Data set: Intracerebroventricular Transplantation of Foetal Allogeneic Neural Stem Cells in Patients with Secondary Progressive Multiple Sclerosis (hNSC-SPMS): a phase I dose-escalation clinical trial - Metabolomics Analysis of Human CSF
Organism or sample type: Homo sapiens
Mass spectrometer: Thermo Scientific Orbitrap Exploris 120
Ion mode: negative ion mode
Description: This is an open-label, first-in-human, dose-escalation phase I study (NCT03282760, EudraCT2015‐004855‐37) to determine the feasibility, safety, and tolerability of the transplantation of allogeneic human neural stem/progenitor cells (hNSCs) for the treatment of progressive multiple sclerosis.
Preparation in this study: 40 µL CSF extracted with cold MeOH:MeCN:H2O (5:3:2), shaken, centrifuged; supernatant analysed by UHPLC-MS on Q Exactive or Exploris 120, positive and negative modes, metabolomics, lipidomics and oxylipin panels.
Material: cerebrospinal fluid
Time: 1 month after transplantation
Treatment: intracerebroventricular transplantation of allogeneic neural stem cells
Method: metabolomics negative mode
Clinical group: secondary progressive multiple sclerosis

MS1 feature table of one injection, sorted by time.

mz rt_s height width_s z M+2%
701.5942 164 3.9e5 2 1 -
635.4745 164 3.5e5 2 1 -
323.1896 164 3.5e5 2 - -
837.1862 164 2.2e5 4 1 -
646.1308 164 2.2e5 5 - -
631.5157 164 2.1e5 1 - -
285.1604 164 1.5e5 1 - -
901.1806 164 1.0e5 3 - -
449.3120 164 8.9e4 1 - -
223.7983 164 6.8e4 6 - -
896.1835 164 1.2e6 4 1 65
835.1879 164 8.1e5 6 - -
874.1613 164 6.6e5 4 1 15
785.0536 164 3.1e5 2 - -
952.1254 164 2.9e5 3 - -
647.1275 164 2.6e5 5 1 -
787.0513 164 2.3e5 2 - -
93.0199 164 1.6e5 4 - -
672.1491 164 1.4e5 5 - -
749.0771 164 1.2e5 1 - -
669.1748 164 9.3e4 2 - -
614.0757 164 8.3e4 2 - -
351.0521 164 7.9e4 2 - -
216.8538 165 2.0e5 11 - -
317.1066 165 8.0e4 2 - -
833.1894 165 1.4e6 6 1 -
372.0647 165 1.2e6 2 1 13
149.0096 165 1.0e6 4 - -
373.0628 165 1.0e6 2 1 9
167.0381 165 7.7e5 2 - -
300.0257 165 7.1e5 2 - -
836.1875 165 4.4e5 4 - -
748.1344 165 4.3e5 4 - -
645.1304 165 4.1e5 5 - -
725.0871 165 3.5e5 1 1 71
951.1247 165 2.3e5 6 - -
797.1263 165 1.6e5 1 1 -
685.1153 165 1.6e5 3 1 54
150.0092 165 1.4e5 2 - -
321.0628 165 1.2e5 3 - -
92.0254 165 1.0e5 3 - -
657.1020 165 1.0e5 2 - -
610.1542 165 9.3e4 4 - -
89.0421 165 9.1e4 2 - -
741.1008 165 8.8e4 2 - -
110.9758 165 8.2e4 4 - -
919.0578 165 8.0e4 2 - -
418.3253 165 7.4e4 4 - -
673.1495 165 7.0e4 2 - -
225.0251 165 1.3e6 4 1 -
873.1612 165 1.3e6 4 - -
298.0464 165 5.2e5 3 1 12
660.0764 165 3.1e5 1 1 27
316.0742 165 2.7e5 3 - -
599.0605 165 2.6e5 2 1 31
953.1236 165 2.4e5 4 - -
900.1819 165 2.4e5 3 - -
881.0835 165 2.4e5 2 1 -
879.2144 165 2.4e5 3 - -
315.0578 165 2.1e5 2 - -
613.0758 165 1.6e5 4 - -
167.0201 165 1.6e5 1 - -
387.0972 165 1.2e5 4 - -
920.0579 165 1.1e5 1 - -
92.0217 165 1.1e5 3 - -
884.0811 165 1.0e5 2 - -
917.0593 165 9.6e4 2 - -
174.8872 165 9.5e4 11 - -
825.1430 165 8.9e4 4 - -
365.2463 165 8.8e4 1 - -
505.0515 165 8.6e4 11 - -
669.2982 165 7.9e4 5 - -
160.9371 165 7.1e4 3 - -
807.1580 165 6.9e4 2 - -
590.3390 165 6.0e4 2 - -
567.0884 165 9.9e5 1 1 30
389.2928 165 4.5e5 2 - -
248.0799 165 4.1e5 11 - -
637.0515 165 2.6e5 1 - -
564.0885 165 1.6e5 1 - -
256.8463 165 7.8e4 5 - -
118.0159 166 1.1e5 11 - -
158.8710 166 1.0e5 7 - -
156.9447 166 1.0e5 4 - -
135.8948 166 8.9e4 4 - -
603.0862 166 8.3e4 1 - -
221.8005 166 7.1e4 3 - -
217.8539 166 6.9e4 3 - -
167.0377 166 7.7e5 2 - -
595.1019 166 7.4e5 1 1 -
302.9851 166 5.7e5 1 - -
655.0503 166 4.0e5 1 1 66
529.0671 166 3.5e5 1 - -
435.0454 166 2.9e5 1 - -
878.2159 166 2.8e5 2 - -
891.2307 166 2.6e5 2 1 50
820.1376 166 1.7e5 1 - -
303.9843 166 1.6e5 1 - -
729.0864 166 1.1e5 2 - -
74.9908 166 1.1e5 2 - -
